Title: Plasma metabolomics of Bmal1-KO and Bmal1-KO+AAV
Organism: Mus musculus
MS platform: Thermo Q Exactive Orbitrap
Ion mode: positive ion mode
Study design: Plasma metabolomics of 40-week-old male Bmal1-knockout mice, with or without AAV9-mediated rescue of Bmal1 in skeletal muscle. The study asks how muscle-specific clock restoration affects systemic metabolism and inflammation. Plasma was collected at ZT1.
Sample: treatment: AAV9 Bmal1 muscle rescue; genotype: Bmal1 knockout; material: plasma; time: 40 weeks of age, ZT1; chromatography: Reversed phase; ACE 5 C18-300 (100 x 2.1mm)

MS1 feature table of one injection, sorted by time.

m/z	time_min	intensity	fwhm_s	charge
113.964	6.36	3.3e5	117	-
91.028	6.36	1.3e5	1	-
253.179	6.36	1.2e5	86	-
158.003	6.36	6.5e5	52	-
158.027	6.36	1.5e5	2	-
271.091	6.36	2.3e5	2	-
309.047	6.36	1.2e5	2	-
257.146	6.37	3.4e5	6	-
130.966	6.37	6.8e5	236	-
293.073	6.37	4.4e5	2	1
130.008	6.37	3.9e5	60	-
162.998	6.38	1.9e5	45	-
122.019	6.38	1.4e5	74	-
220.182	6.38	1.3e5	86	-
346.053	6.38	1.2e5	2	-
134.060	6.38	1.2e5	3	-
325.088	6.39	6.9e5	3	1
341.062	6.39	2.9e5	2	1
141.054	6.39	5.9e5	3	1
84.081	6.39	5.2e5	74	1
108.081	6.39	2.4e5	4	1
139.982	6.39	1.8e5	56	-
109.028	6.39	1.5e5	3	-
244.165	6.40	1.3e5	2	-
320.133	6.40	1.2e5	2	-
233.149	6.40	1.6e5	2	-
89.108	6.40	1.3e5	85	-
88.024	6.41	5.9e5	64	-
169.097	6.42	3.7e5	3	1
157.097	6.42	1.7e5	2	-
231.060	6.42	1.9e5	3	-
328.138	6.43	5.7e5	4	1
212.091	6.44	3.2e5	2	1
222.079	6.49	2.6e5	3	1
178.089	6.49	1.4e5	3	-
113.035	6.49	1.2e5	2	-
159.076	6.50	2.3e5	3	-
83.536	6.52	1.6e5	86	-
148.018	6.53	1.4e5	85	-
146.117	6.53	2.5e5	4	1
